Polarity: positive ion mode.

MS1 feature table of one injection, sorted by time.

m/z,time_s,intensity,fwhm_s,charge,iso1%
128.953,721,2.0e1,7,-,-
401.265,721,5.9e1,6,-,-
182.955,722,1.3e1,6,-,-
545.351,722,2.2e1,5,-,-
672.363,723,1.9e1,6,-,-
100.017,723,1.5e1,11,-,-
165.982,724,1.3e1,4,-,-
410.316,724,2.2e1,4,-,-
402.273,724,1.7e1,7,-,-
184.982,725,3.0e1,8,-,-
445.286,725,2.8e1,4,-,-
130.013,725,1.6e1,6,-,-
476.247,726,1.6e1,4,-,-
112.523,726,1.9e1,7,-,-
156.984,726,1.4e1,6,-,-
357.245,727,4.7e1,4,-,-
580.257,727,3.9e1,12,-,-
679.371,727,3.6e1,4,-,-
396.311,727,1.4e1,5,-,-
158.962,728,4.7e1,13,-,-
130.970,728,2.2e1,5,-,-
161.100,728,1.4e1,5,-,-
436.262,728,3.3e1,9,-,-
278.177,729,2.6e1,7,-,-
597.261,729,5.0e1,7,-,-
518.283,730,3.6e1,3,-,-
297.131,730,1.9e1,4,-,-
680.360,730,1.5e1,5,-,-
337.257,730,1.7e1,7,-,-
130.011,730,1.3e1,7,-,-
115.968,731,2.5e1,9,-,-
619.235,731,2.2e1,9,-,-
263.227,732,1.3e1,6,-,-
580.268,732,3.6e1,5,-,-
143.964,732,3.4e1,9,-,-
145.958,733,1.5e1,8,-,-
139.990,733,4.3e1,12,-,-
434.216,734,1.6e1,5,-,-
113.971,735,3.3e1,5,-,-
507.364,735,1.5e1,3,-,-
140.963,735,1.5e1,2,-,-
415.202,736,6.5e1,9,-,-
480.277,736,2.7e1,8,-,-
128.953,736,2.1e1,11,-,-
165.980,736,1.6e1,5,-,-
184.983,736,3.3e1,9,-,-
433.208,737,6.6e1,15,1,29
335.245,737,5.9e1,10,-,-
182.964,737,3.0e1,7,-,-
335.248,737,5.5e1,5,-,-
186.961,738,2.8e1,4,-,-
112.521,739,2.2e1,16,-,-
101.073,739,1.9e1,4,-,-
455.197,739,2.5e1,4,-,-
113.967,740,3.2e1,14,-,-
141.962,740,3.1e1,5,-,-
115.969,740,2.7e1,6,-,-
142.993,740,1.3e1,4,-,-
100.014,740,1.6e1,7,-,-
357.284,741,1.9e1,7,-,-
165.989,742,1.7e1,5,-,-
184.987,743,2.9e1,6,-,-
117.961,743,1.5e1,10,-,-
143.959,744,2.9e1,4,-,-
139.989,745,5.0e1,16,-,-
128.949,745,1.3e1,5,-,-
113.018,746,2.6e1,19,-,-
703.337,746,1.5e1,2,-,-
158.961,747,4.2e1,8,-,-
140.997,747,2.6e1,7,-,-
111.524,747,3.5e1,49,-,-
149.022,747,1.4e1,3,-,-
143.962,748,3.1e1,3,-,-
101.077,748,1.7e1,10,-,-
539.276,748,3.3e1,7,-,-
139.992,750,6.0e1,15,-,-
337.256,750,2.4e1,6,-,-
355.276,750,2.4e1,5,-,-
415.203,750,2.4e1,9,-,-
335.246,751,2.9e1,13,-,-
263.229,751,2.5e1,7,-,-
130.968,751,1.4e1,4,-,-
145.956,751,1.9e1,2,-,-
241.884,752,1.6e1,4,-,-
165.986,753,1.4e1,4,-,-
111.525,755,3.3e1,5,-,-
158.963,755,3.1e1,4,-,-
115.968,755,2.7e1,14,-,-
130.973,757,1.6e1,5,-,-
182.964,758,3.0e1,7,-,-
110.022,758,2.7e1,17,-,-
128.957,759,1.3e1,4,-,-
113.019,759,1.8e1,5,-,-
154.966,760,2.1e1,2,-,-
112.522,760,2.7e1,18,-,-
165.987,760,2.0e1,7,-,-
158.964,762,3.6e1,14,-,-
139.992,762,6.0e1,14,-,-
100.017,762,1.8e1,13,-,-
137.967,762,1.5e1,3,-,-
141.960,763,3.3e1,9,-,-
139.989,763,5.4e1,5,-,-
143.961,763,4.1e1,17,-,-
117.964,763,1.4e1,9,-,-
243.881,764,1.9e1,5,-,-
145.953,764,1.6e1,3,-,-
141.992,764,1.8e1,4,-,-
337.251,765,1.6e1,5,-,-
140.999,768,2.8e1,4,-,-
113.018,770,2.2e1,14,-,-
157.999,770,1.3e1,5,-,-
139.988,771,5.5e1,5,-,-
128.954,771,1.4e1,5,-,-
101.076,772,1.5e1,4,-,-
141.978,773,3.5e1,4,-,-
241.874,774,1.8e1,3,-,-
509.253,774,6.1e1,7,-,-
158.962,774,3.5e1,3,-,-
115.969,774,3.3e1,45,-,-
182.961,774,2.3e1,3,-,-
137.977,774,1.6e1,4,-,-
531.234,775,5.3e1,8,-,-
340.340,775,4.3e1,12,-,-
145.952,776,2.1e1,3,-,-
140.997,776,2.4e1,8,-,-
125.967,776,1.3e1,8,-,-
113.968,777,2.8e1,5,-,-
817.435,777,1.6e1,3,-,-
143.962,777,4.5e1,19,-,-
503.231,778,2.0e1,3,-,-
580.282,778,3.6e1,6,-,-
110.023,779,2.5e1,11,-,-
228.222,779,2.0e1,4,-,-
100.013,779,1.4e1,3,-,-
545.338,779,6.8e1,5,-,-
141.983,779,4.1e1,7,-,-
873.446,780,5.2e1,5,-,-
742.425,780,2.5e1,4,-,-
491.261,780,2.1e1,4,-,-
895.423,780,6.9e1,6,1,47
186.985,780,2.3e1,6,-,-
117.965,780,1.3e1,9,-,-
711.413,781,6.3e1,5,-,-
588.322,781,4.9e1,6,-,-
659.313,781,3.8e1,7,-,-
890.461,781,3.1e1,3,-,-
303.678,781,2.6e1,6,-,-
466.196,781,2.3e1,4,-,-
693.389,781,1.8e1,4,-,-
531.365,781,7.1e1,4,-,-
466.187,781,1.6e1,4,-,-
549.377,782,4.3e1,3,-,-
110.019,782,2.2e1,5,-,-
158.958,782,2.7e1,3,-,-
623.321,782,1.7e1,5,-,-
139.989,783,6.7e1,7,-,-
634.398,785,2.5e1,4,-,-
223.989,785,2.0e1,5,-,-
110.022,785,2.5e1,10,-,-
158.002,785,1.4e1,6,-,-
531.362,786,4.9e1,6,-,-
140.999,786,3.0e1,2,-,-
183.136,786,1.4e1,3,-,-
747.363,786,3.8e1,3,-,-
243.875,786,2.5e1,10,-,-
158.008,786,1.5e1,4,-,-
531.372,787,6.7e1,4,-,-
545.348,787,5.9e1,5,-,-
158.965,787,2.9e1,7,-,-
549.374,787,3.9e1,3,-,-
890.463,787,3.5e1,5,-,-
742.401,787,2.6e1,3,-,-
465.695,787,1.9e1,4,-,-
590.377,787,1.7e1,4,-,-
335.238,788,2.0e1,11,-,-
524.264,788,1.3e1,5,-,-
158.969,789,2.5e1,4,-,-
353.251,789,5.4e1,5,-,-
264.231,789,1.3e1,5,-,-
182.964,790,2.7e1,5,-,-
245.217,790,1.4e1,3,-,-
493.141,792,2.6e1,3,-,-
591.056,792,2.0e1,8,-,-
340.344,793,3.0e1,5,-,-
489.137,793,2.3e1,6,-,-
263.225,793,5.0e1,7,-,-
112.522,793,4.1e1,12,-,-
463.275,793,2.3e1,4,-,-
113.965,793,2.0e1,9,-,-
435.230,794,7.6e1,6,1,25
113.969,794,2.1e1,17,-,-
263.230,795,5.2e1,5,-,-
442.317,795,1.5e1,4,-,-
143.963,795,4.9e1,23,-,-
869.419,795,3.6e1,6,-,-
491.139,796,7.3e1,7,-,-
492.150,796,1.7e1,5,-,-
436.238,797,2.0e1,2,-,-
223.986,797,1.7e1,6,-,-
779.392,797,2.6e1,3,-,-
140.997,798,3.2e1,17,-,-
113.018,798,2.9e1,25,-,-
492.137,798,1.7e1,3,-,-
545.352,799,3.4e1,11,-,-
243.876,799,3.1e1,7,-,-
186.982,799,2.1e1,4,-,-
709.400,799,1.9e1,4,-,-
182.966,800,3.5e1,11,-,-
284.902,800,1.3e1,6,-,-
139.990,800,6.5e1,18,-,-
925.392,800,1.5e1,5,-,-
137.969,800,1.3e1,4,-,-
545.343,801,4.2e1,12,-,-
780.387,801,1.8e1,6,-,-
100.017,801,1.5e1,6,-,-
780.402,802,1.3e1,7,-,-
141.983,803,3.6e1,9,-,-
335.244,804,3.3e1,8,-,-
779.388,804,2.8e1,4,-,-
546.351,804,2.1e1,2,-,-
141.959,804,2.5e1,4,-,-
774.434,804,2.2e1,3,-,-
158.965,805,2.5e1,7,-,-
100.018,805,1.6e1,6,-,-
112.522,806,2.8e1,6,-,-
336.308,807,3.4e1,5,-,-
473.232,807,5.0e1,4,-,-
509.262,808,4.1e1,5,-,-
290.601,809,3.1e1,6,-,-
1021.360,809,1.3e1,3,-,-
304.964,810,2.6e1,8,-,-
510.261,810,1.9e1,4,-,-
290.596,810,4.0e1,6,-,-
113.973,810,1.8e1,5,-,-
138.980,810,1.3e1,5,-,-
466.229,811,5.5e1,5,1,39
541.156,811,5.3e1,13,-,-
143.964,811,4.8e1,7,-,-
271.083,811,3.0e1,6,-,-
154.964,811,1.4e1,7,-,-
511.184,811,2.4e1,5,-,-
243.879,811,2.3e1,4,-,-
537.156,812,3.2e1,9,-,-
673.367,812,2.0e1,4,-,-
270.587,812,1.7e1,8,-,-
313.897,812,1.7e1,6,-,-
336.312,812,3.6e1,5,-,-
418.216,812,1.7e1,5,-,-
580.173,812,1.6e1,4,-,-
113.969,812,1.3e1,3,-,-
965.452,813,6.0e1,9,-,-
448.228,813,5.9e1,8,-,-
1021.380,813,2.7e1,7,-,-
291.599,813,1.9e1,4,-,-
685.074,813,1.5e1,5,-,-
529.353,813,6.6e1,7,1,35
509.253,813,5.1e1,11,-,-
893.403,813,5.1e1,6,1,62
639.072,813,1.8e1,4,-,-
302.963,814,6.3e1,15,-,-
101.075,814,2.2e1,20,-,-
449.244,814,1.5e1,6,-,-
893.416,814,7.8e1,7,1,46
141.988,814,2.8e1,4,-,-
270.086,815,6.1e1,13,-,-
186.979,815,3.0e1,10,-,-
633.377,815,2.8e1,5,-,-
889.472,815,1.9e1,6,-,-
634.364,815,1.7e1,3,-,-
918.441,815,1.9e1,6,-,-
271.085,816,2.8e1,7,-,-
142.992,816,1.3e1,6,-,-
304.960,816,2.7e1,4,-,-
113.022,816,2.3e1,5,-,-
506.225,817,5.5e1,11,-,-
448.229,817,5.1e1,8,-,-
140.996,817,3.4e1,15,-,-
917.442,817,3.3e1,13,-,-
536.144,817,2.6e1,9,-,-
245.220,817,1.4e1,5,-,-
300.963,817,1.3e1,5,-,-
464.179,817,1.5e1,6,-,-
483.244,818,7.6e1,6,-,-
338.256,818,3.5e1,5,-,-
484.235,818,2.2e1,3,-,-
534.254,819,4.4e1,5,-,-
509.253,819,2.7e1,3,-,-
673.382,819,2.0e1,8,-,-
491.140,820,4.1e1,7,-,-
290.600,820,3.8e1,10,-,-
540.157,820,2.9e1,6,-,-
270.584,820,2.1e1,4,-,-
139.990,821,7.6e1,9,-,-
100.014,821,1.6e1,5,-,-
263.227,822,4.9e1,11,-,-
182.962,822,2.8e1,2,-,-
304.957,822,1.6e1,5,-,-
143.960,822,4.8e1,9,-,-
277.206,822,2.0e1,4,-,-
113.969,822,1.7e1,10,-,-
457.204,823,5.5e1,8,-,-
302.965,823,2.9e1,5,-,-
673.360,823,1.5e1,3,-,-
155.005,823,1.4e1,8,-,-
141.987,823,3.2e1,6,-,-
615.363,823,1.9e1,4,-,-
578.143,823,1.7e1,3,-,-
154.966,824,1.5e1,7,-,-
633.354,824,1.3e1,3,-,-
491.147,825,4.2e1,3,-,-
376.298,825,2.8e1,5,-,-
182.957,825,2.8e1,3,-,-
223.983,825,2.1e1,12,-,-
747.383,825,1.9e1,6,-,-
101.077,826,2.1e1,12,-,-
158.961,826,2.1e1,13,-,-
571.433,826,1.9e1,3,-,-
141.001,827,3.5e1,5,-,-
113.019,827,3.4e1,30,-,-
263.230,827,5.0e1,2,1,27
546.347,827,1.5e1,5,-,-
245.223,827,1.5e1,7,-,-
525.334,828,5.3e1,3,-,-
633.362,828,1.8e1,5,-,-
617.375,828,1.6e1,3,-,-
241.879,828,1.5e1,3,-,-
493.139,829,2.1e1,3,-,-
140.996,829,3.3e1,4,-,-
112.520,830,3.6e1,30,-,-
489.325,830,1.4e1,5,-,-
143.964,830,5.0e1,8,-,-
429.293,830,2.0e1,5,-,-
142.987,830,1.7e1,7,-,-
137.965,830,1.4e1,5,-,-
115.967,831,2.6e1,11,-,-
385.272,831,2.5e1,7,-,-
117.966,831,1.4e1,4,-,-
115.972,832,3.1e1,7,-,-
110.022,832,2.0e1,13,-,-
145.955,832,2.6e1,12,-,-
186.978,833,2.6e1,4,-,-
138.984,834,1.4e1,8,-,-
142.996,835,1.8e1,7,-,-
165.992,836,1.7e1,4,-,-
182.960,837,2.8e1,9,-,-
114.019,837,1.3e1,5,-,-
418.221,837,2.6e1,10,-,-
243.879,838,5.0e1,15,-,-
115.969,838,2.6e1,21,-,-
101.076,838,2.2e1,11,-,-
100.015,838,1.8e1,15,-,-
100.019,838,2.1e1,4,-,-
284.902,838,1.6e1,6,-,-
184.983,839,6.7e1,14,-,-
491.136,839,2.9e1,6,-,-
634.369,839,4.9e1,3,-,-
383.229,839,2.2e1,6,-,-
615.361,840,6.8e1,5,-,-
616.359,840,6.1e1,3,-,-
672.369,840,1.8e1,4,-,-
574.365,840,1.8e1,4,-,-
635.360,840,1.5e1,5,-,-
673.361,840,1.5e1,4,-,-
649.357,840,3.0e1,4,-,-
110.021,840,1.8e1,10,-,-
665.359,841,2.4e1,5,-,-
142.990,841,1.7e1,7,-,-
113.017,842,2.7e1,3,-,-
143.964,843,6.1e1,11,-,-
186.973,843,4.3e1,5,-,-
140.996,843,4.7e1,14,-,-
182.962,843,3.8e1,21,-,-
158.969,843,1.4e1,4,-,-
243.879,844,4.3e1,4,-,-
112.522,844,3.1e1,5,-,-
457.218,844,2.7e1,3,-,-
101.014,844,1.4e1,12,-,-
114.020,844,1.5e1,3,-,-
338.255,845,2.6e1,5,-,-
145.957,845,2.1e1,9,-,-
184.985,845,5.9e1,7,-,-
411.183,845,1.7e1,4,-,-
353.311,846,5.0e1,6,-,-
186.977,846,3.6e1,12,-,-
113.021,846,3.5e1,4,-,-
100.017,846,1.7e1,8,-,-
101.074,847,3.6e1,13,-,-
284.905,847,1.9e1,6,-,-
101.508,847,1.4e1,4,-,-
417.218,847,5.6e1,7,-,-
397.365,848,2.2e1,3,-,-
443.311,848,1.4e1,4,-,-
435.224,848,1.7e1,7,-,-
817.431,848,1.5e1,5,-,-
617.376,849,3.8e1,4,-,-
610.322,849,3.5e1,3,-,-
235.160,849,2.8e1,5,-,-
635.312,849,2.0e1,2,-,-
261.213,849,6.2e1,5,-,-
333.137,849,5.2e1,3,-,-
